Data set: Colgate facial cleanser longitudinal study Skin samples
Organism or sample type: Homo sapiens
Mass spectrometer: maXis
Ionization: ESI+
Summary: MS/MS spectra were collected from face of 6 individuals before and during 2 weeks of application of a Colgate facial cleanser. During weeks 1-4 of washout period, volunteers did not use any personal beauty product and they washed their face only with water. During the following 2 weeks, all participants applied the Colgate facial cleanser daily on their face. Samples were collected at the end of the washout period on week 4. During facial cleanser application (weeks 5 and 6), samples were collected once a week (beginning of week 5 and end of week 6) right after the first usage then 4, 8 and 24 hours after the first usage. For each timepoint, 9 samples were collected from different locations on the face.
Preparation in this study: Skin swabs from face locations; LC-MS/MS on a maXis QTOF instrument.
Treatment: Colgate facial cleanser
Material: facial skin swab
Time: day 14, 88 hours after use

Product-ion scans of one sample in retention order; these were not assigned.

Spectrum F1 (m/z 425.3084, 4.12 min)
strong (>30%): 405.2684 366.2702 365.2066 291.2186 249.1538 208.0656 207.1446 185.1669 175.0866 117.0888

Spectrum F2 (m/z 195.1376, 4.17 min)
strong (>30%): 195.1398
medium (5-30%): 177.1254 171.9733 159.1161 154.9761 139.0720 133.1021 121.1013 96.0901 93.0739

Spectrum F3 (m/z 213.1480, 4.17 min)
strong (>30%): 195.1357 135.1192
medium (5-30%): 209.0032 196.1460 177.1349 136.1176 123.0854 113.0933 95.0838 85.1014

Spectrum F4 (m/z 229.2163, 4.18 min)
strong (>30%): 229.2189
medium (5-30%): 211.0937 168.1434 141.1124 135.0469 135.0086

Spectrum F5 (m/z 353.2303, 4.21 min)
strong (>30%): 353.2272 351.2186
medium (5-30%): 351.1686 349.8535 305.1964 303.1854 241.1984 209.1139 206.1299 165.0945

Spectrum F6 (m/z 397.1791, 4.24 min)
strong (>30%): 397.1819 245.1126
medium (5-30%): 395.2369 337.1101 240.1635 176.0435 175.0332 168.1818 162.0973 157.0960

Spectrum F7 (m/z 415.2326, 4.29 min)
strong (>30%): 415.2270 189.1030
medium (5-30%): 413.2253 398.2339 277.0846 245.1123 191.0801 179.0832 161.0970 125.0924

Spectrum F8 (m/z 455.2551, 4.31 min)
strong (>30%): 239.1231
medium (5-30%): 240.1183
weak (<5%): 453.2898 436.2865 344.1583 241.1478 241.1243 237.1106 188.1246 109.0636

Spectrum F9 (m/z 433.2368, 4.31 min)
strong (>30%): 415.2611 397.2263 290.2159 251.1581 245.1372 227.1179 225.0786 218.1449 217.1441 125.0982

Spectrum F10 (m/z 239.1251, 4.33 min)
strong (>30%): 239.1215
medium (5-30%): 163.0776
weak (<5%): 223.2105 193.1653 111.1214 89.0558

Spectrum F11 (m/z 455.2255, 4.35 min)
strong (>30%): 452.3054 452.2769 355.2316 299.0446 277.1118 230.0951 199.1359 182.1508 181.1220 143.1080

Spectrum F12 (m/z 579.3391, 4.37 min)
strong (>30%): 564.3447 398.1524 335.1652 327.2075 251.1894 224.1341 178.1115 166.0924 162.1165 111.0830

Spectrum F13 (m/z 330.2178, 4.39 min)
strong (>30%): 328.2557 314.2690 293.2168 277.2308 271.2184 211.1360 175.0001 163.1141 139.1328 113.0978

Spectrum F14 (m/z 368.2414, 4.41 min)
strong (>30%): 368.2381
medium (5-30%): 350.2413 350.2167 324.1786 308.2484 251.0762 211.1426 191.1326 165.0945 129.0565

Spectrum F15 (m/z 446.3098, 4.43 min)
strong (>30%): 156.0763
medium (5-30%): 446.3041 405.0831 307.2258 305.1319 238.0540 207.1417 171.1009 133.0836 111.0726

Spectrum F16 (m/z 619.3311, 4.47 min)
strong (>30%): 619.3366
medium (5-30%): 545.2864 421.9844 311.1968 295.1952 285.1088 207.1703 177.1148 167.1125 126.0672

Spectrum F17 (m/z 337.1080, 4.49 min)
strong (>30%): 335.2170 335.1335 318.2536 312.1237 292.1385 290.1965 256.2342 247.1298 197.1749 181.1141

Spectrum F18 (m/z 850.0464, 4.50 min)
strong (>30%): 850.0495 808.0069
medium (5-30%): 809.0206 675.9955 563.9821 544.0070 245.1657 227.9126 221.1412 173.0554

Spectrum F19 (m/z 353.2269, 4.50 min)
strong (>30%): 353.2294 351.2193 284.1566 111.1163
medium (5-30%): 283.0792 253.1143 223.1677 184.1358 154.0879 89.0553

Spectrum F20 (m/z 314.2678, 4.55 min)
strong (>30%): 314.2644 297.2199 296.2653 279.2373 278.2401 277.2183 248.2331 149.0564
medium (5-30%): 295.2061 209.1996

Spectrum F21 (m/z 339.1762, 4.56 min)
strong (>30%): 339.1736
medium (5-30%): 337.1916 337.1109 337.0786 320.2406 292.1585 248.1685 151.0870 123.0820 109.1004

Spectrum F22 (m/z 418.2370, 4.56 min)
strong (>30%): 418.2314
medium (5-30%): 400.2656 377.0897 376.2553 363.2061 302.1436 295.8386 227.1291 167.0646 143.1098

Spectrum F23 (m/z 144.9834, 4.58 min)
strong (>30%): 144.9802 131.9622 121.9644 103.9551
medium (5-30%): 105.0481

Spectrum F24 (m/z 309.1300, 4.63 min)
strong (>30%): 309.1289
medium (5-30%): 307.2715 307.2344 307.1698 296.1981 291.1935 290.1817 289.2192 266.2129 157.1120

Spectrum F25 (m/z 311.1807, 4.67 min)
strong (>30%): 311.1787
medium (5-30%): 309.1663 277.2122 275.1989 271.0783 249.1836 233.1360 212.0969 193.1125 133.0537

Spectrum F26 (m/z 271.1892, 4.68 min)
strong (>30%): 240.2309 226.2157 211.2049 160.1397 155.1434 95.0878
medium (5-30%): 269.2181 178.1324 168.1778 156.1413

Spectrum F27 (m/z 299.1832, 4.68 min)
strong (>30%): 257.2596 254.2552 240.2421
medium (5-30%): 288.0367 283.1856 281.2451 265.1933 215.0691 157.1273 139.0753

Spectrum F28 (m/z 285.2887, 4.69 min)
strong (>30%): 285.2856 240.2296
medium (5-30%): 241.2292
weak (<5%): 245.0793 127.1462 125.0988 123.1157 103.0695 95.0833 93.0738

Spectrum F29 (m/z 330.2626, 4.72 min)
strong (>30%): 330.2600
medium (5-30%): 295.1907 189.1105 173.1243 149.0582 125.0938 101.0960 99.0817 95.0873 85.0301

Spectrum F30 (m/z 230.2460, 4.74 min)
strong (>30%): 230.2477
medium (5-30%): 95.0873
